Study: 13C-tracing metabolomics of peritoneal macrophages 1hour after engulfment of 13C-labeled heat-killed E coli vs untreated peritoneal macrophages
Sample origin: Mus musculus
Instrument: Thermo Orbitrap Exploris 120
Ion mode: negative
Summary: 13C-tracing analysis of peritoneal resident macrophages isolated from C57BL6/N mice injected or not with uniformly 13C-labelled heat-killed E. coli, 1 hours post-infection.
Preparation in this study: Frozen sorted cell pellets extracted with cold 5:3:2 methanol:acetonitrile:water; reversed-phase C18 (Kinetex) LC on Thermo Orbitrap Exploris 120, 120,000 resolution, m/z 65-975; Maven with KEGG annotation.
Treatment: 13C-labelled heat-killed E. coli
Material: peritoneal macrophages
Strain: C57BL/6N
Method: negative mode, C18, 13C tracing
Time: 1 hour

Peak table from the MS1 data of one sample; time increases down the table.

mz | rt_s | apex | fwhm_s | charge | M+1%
299.309 | 187 | 3.5e5 | 1 | - | -
596.348 | 187 | 2.7e5 | 40 | - | -
97.328 | 187 | 2.4e5 | 5 | - | -
681.480 | 187 | 2.2e5 | 8 | - | -
537.489 | 187 | 2.0e5 | 2 | - | -
98.025 | 187 | 1.8e5 | 4 | - | -
365.249 | 187 | 1.4e5 | 1 | - | -
79.957 | 187 | 1.2e5 | 2 | - | -
337.311 | 187 | 2.4e5 | 4 | - | -
67.950 | 187 | 1.8e5 | 2 | - | -
363.252 | 187 | 1.6e5 | 2 | - | -
512.290 | 187 | 1.5e5 | 32 | - | -
765.549 | 187 | 1.4e5 | 3 | - | -
389.335 | 187 | 1.3e5 | 18 | - | -
731.436 | 187 | 1.2e5 | 1 | - | -
341.270 | 187 | 1.1e5 | 4 | - | -
804.576 | 187 | 1.1e5 | 12 | - | -
289.129 | 187 | 9.8e4 | 6 | - | -
377.237 | 187 | 9.5e5 | 2 | 1 | 21
755.640 | 187 | 4.9e5 | 2 | 1 | 50
126.936 | 187 | 2.2e5 | 13 | - | -
587.453 | 187 | 2.1e5 | 2 | - | -
185.075 | 187 | 1.6e5 | 12 | - | -
521.334 | 187 | 1.5e5 | 2 | - | -
319.223 | 187 | 1.2e5 | 2 | - | -
473.367 | 187 | 9.5e4 | 11 | - | -
588.342 | 188 | 3.7e5 | 21 | - | -
317.225 | 188 | 3.1e5 | 2 | - | -
118.016 | 188 | 2.4e5 | 5 | - | -
443.356 | 188 | 2.1e5 | 2 | - | -
563.505 | 188 | 1.5e5 | 1 | - | -
341.137 | 188 | 1.3e5 | 10 | - | -
212.979 | 188 | 1.3e5 | 21 | - | -
656.459 | 188 | 1.4e5 | 10 | - | -
121.016 | 188 | 1.0e5 | 1 | - | -
302.073 | 188 | 9.9e4 | 5 | - | -
445.336 | 188 | 1.2e5 | 11 | - | -
775.550 | 189 | 1.0e6 | 6 | 1 | 55
436.283 | 189 | 8.4e5 | 10 | 1 | 27
793.580 | 189 | 1.7e5 | 10 | - | -
153.869 | 189 | 1.4e5 | 33 | - | -
213.113 | 189 | 1.4e5 | 10 | - | -
203.056 | 189 | 1.2e5 | 8 | - | -
771.555 | 189 | 1.0e5 | 7 | - | -
801.565 | 189 | 6.2e5 | 5 | 1 | 39
369.267 | 189 | 1.3e5 | 10 | - | -
403.289 | 189 | 1.2e5 | 6 | - | -
758.533 | 189 | 1.2e5 | 6 | - | -
294.183 | 189 | 9.9e4 | 7 | - | -
755.527 | 189 | 9.8e4 | 5 | - | -
239.060 | 189 | 9.3e4 | 5 | - | -
389.296 | 189 | 4.3e5 | 10 | - | -
847.626 | 189 | 1.1e5 | 5 | - | -
633.459 | 189 | 1.0e5 | 2 | - | -
347.094 | 189 | 9.9e4 | 10 | - | -
68.996 | 189 | 8.1e5 | 81 | - | -
871.691 | 189 | 1.6e5 | 20 | - | -
429.213 | 189 | 1.3e5 | 13 | - | -
155.866 | 189 | 9.8e4 | 2 | - | -
235.137 | 189 | 9.7e4 | 5 | - | -
720.497 | 189 | 9.4e4 | 4 | - | -
173.118 | 189 | 9.4e4 | 8 | - | -
367.153 | 189 | 9.2e4 | 3 | - | -
339.327 | 190 | 3.4e5 | 4 | 1 | 29
369.259 | 190 | 2.5e5 | 14 | - | -
276.054 | 190 | 1.2e5 | 9 | - | -
79.957 | 190 | 1.2e5 | 4 | - | -
269.103 | 190 | 1.0e5 | 8 | - | -
846.622 | 190 | 2.0e5 | 13 | - | -
409.163 | 190 | 1.0e5 | 4 | - | -
769.558 | 190 | 9.1e4 | 2 | - | -
389.293 | 190 | 5.0e5 | 17 | - | -
389.282 | 190 | 1.0e5 | 2 | - | -
329.124 | 190 | 1.0e5 | 2 | - | -
255.124 | 190 | 9.4e4 | 4 | - | -
353.306 | 191 | 1.7e5 | 1 | - | -
486.273 | 191 | 1.4e5 | 12 | - | -
699.497 | 191 | 1.4e5 | 14 | - | -
185.155 | 191 | 9.8e4 | 11 | - | -
295.095 | 191 | 9.4e4 | 4 | - | -
317.161 | 191 | 1.1e5 | 7 | - | -
267.233 | 191 | 1.1e5 | 3 | - | -
330.292 | 191 | 9.7e4 | 1 | - | -
278.188 | 191 | 9.1e4 | 10 | - | -
366.346 | 191 | 1.6e5 | 5 | - | -
189.041 | 191 | 1.3e5 | 3 | - | -
325.167 | 191 | 1.2e5 | 5 | - | -
285.098 | 191 | 1.2e5 | 3 | - | -
365.280 | 191 | 1.2e5 | 9 | - | -
390.329 | 191 | 1.1e5 | 5 | - | -
459.351 | 191 | 2.8e5 | 13 | - | -
637.560 | 191 | 1.8e5 | 2 | - | -
638.563 | 191 | 1.5e5 | 1 | - | -
328.184 | 191 | 1.2e5 | 26 | - | -
788.523 | 191 | 1.1e5 | 2 | - | -
765.548 | 191 | 1.0e5 | 5 | - | -
561.438 | 191 | 9.9e4 | 3 | - | -
817.580 | 191 | 9.5e4 | 5 | - | -
393.278 | 192 | 1.8e5 | 2 | - | -
341.270 | 192 | 1.5e5 | 5 | - | -
